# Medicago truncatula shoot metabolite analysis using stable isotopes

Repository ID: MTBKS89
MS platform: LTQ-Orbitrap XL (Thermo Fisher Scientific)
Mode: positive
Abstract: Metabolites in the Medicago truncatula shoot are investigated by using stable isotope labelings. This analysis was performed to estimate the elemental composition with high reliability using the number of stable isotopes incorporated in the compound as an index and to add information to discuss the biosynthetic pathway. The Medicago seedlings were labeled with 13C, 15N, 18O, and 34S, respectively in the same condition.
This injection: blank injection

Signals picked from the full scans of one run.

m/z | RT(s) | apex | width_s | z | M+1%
701.432 | 3199 | 6.0e4 | 26 | 1 | 48
1199.505 | 3199 | 4.6e4 | 13 | 1 | 40
1219.474 | 3199 | 4.6e4 | 13 | 1 | 59
1000.270 | 3217 | 5.4e4 | 42 | 1 | 83
1099.453 | 3222 | 7.5e4 | 16 | 1 | 69
1119.421 | 3226 | 7.1e4 | 11 | 1 | 72
701.432 | 3242 | 5.1e4 | 26 | 1 | 43
696.477 | 3246 | 6.9e4 | 24 | - | -
845.692 | 3253 | 5.6e4 | 103 | - | -
1072.309 | 3253 | 5.6e4 | 92 | - | -
711.540 | 3255 | 6.0e4 | 53 | - | -
866.671 | 3259 | 5.3e4 | 117 | 1 | 49
461.330 | 3261 | 2.1e5 | 71 | - | -
844.689 | 3261 | 1.0e5 | 132 | - | -
1073.310 | 3265 | 4.6e4 | 99 | 1 | 86
671.385 | 3265 | 4.4e4 | 27 | 1 | 53
711.540 | 3272 | 6.2e4 | 19 | - | -
1099.453 | 3280 | 6.6e4 | 17 | 1 | 69
1119.421 | 3286 | 1.2e5 | 15 | 1 | 63
256.264 | 3291 | 1.3e5 | 17 | 1 | 16
628.501 | 3299 | 4.5e4 | 17 | - | -
584.474 | 3307 | 5.9e4 | 14 | - | -
1054.299 | 3309 | 1.6e5 | 302 | - | -
540.448 | 3311 | 5.8e4 | 16 | 1 | 25
702.553 | 3315 | 2.3e5 | 176 | 1 | 39
496.422 | 3317 | 5.5e4 | 15 | 1 | 39
282.280 | 3319 | 1.7e6 | 15 | 1 | 20
707.508 | 3321 | 9.4e5 | 171 | - | -
457.351 | 3321 | 5.6e4 | 15 | - | -
452.395 | 3323 | 6.3e4 | 13 | - | -
628.196 | 3327 | 1.1e6 | 12 | 1 | 43
371.102 | 3327 | 1.3e5 | 14 | 1 | 29
445.121 | 3327 | 5.6e4 | 14 | - | -
633.151 | 3327 | 5.3e4 | 12 | 1 | 34
611.169 | 3327 | 5.3e4 | 12 | - | -
413.324 | 3327 | 5.2e4 | 14 | - | -
855.208 | 3354 | 7.1e4 | 42 | 1 | 71
850.253 | 3356 | 8.9e5 | 45 | 1 | 70
1119.422 | 3359 | 5.7e4 | 16 | 1 | 60
741.197 | 3361 | 1.1e5 | 22 | 1 | 44
445.121 | 3361 | 9.9e4 | 22 | 1 | 27
804.265 | 3361 | 5.6e4 | 25 | 1 | 64
776.234 | 3363 | 4.6e6 | 22 | 1 | 75
781.189 | 3363 | 3.4e5 | 20 | 1 | 53
371.102 | 3363 | 1.5e5 | 25 | 1 | 31
854.248 | 3363 | 7.6e4 | 45 | 1 | 44
790.250 | 3363 | 6.8e4 | 25 | 1 | 67
797.163 | 3363 | 5.0e4 | 22 | 1 | 65
282.280 | 3370 | 5.7e4 | 18 | - | -
832.296 | 3370 | 4.5e4 | 16 | 1 | 48
688.574 | 3377 | 6.7e4 | 158 | - | -
471.106 | 3381 | 1.5e5 | 18 | 1 | 19
409.184 | 3381 | 7.4e4 | 28 | - | -
195.088 | 3383 | 7.4e4 | 13 | - | -
235.181 | 3383 | 4.3e4 | 7 | - | -
681.495 | 3386 | 4.5e4 | 37 | 2 | 44
1055.299 | 3403 | 1.5e5 | 300 | - | -
354.337 | 3407 | 8.9e4 | 13 | 1 | 26
610.185 | 3413 | 1.7e5 | 19 | - | -
741.445 | 3415 | 1.2e5 | 8 | - | -
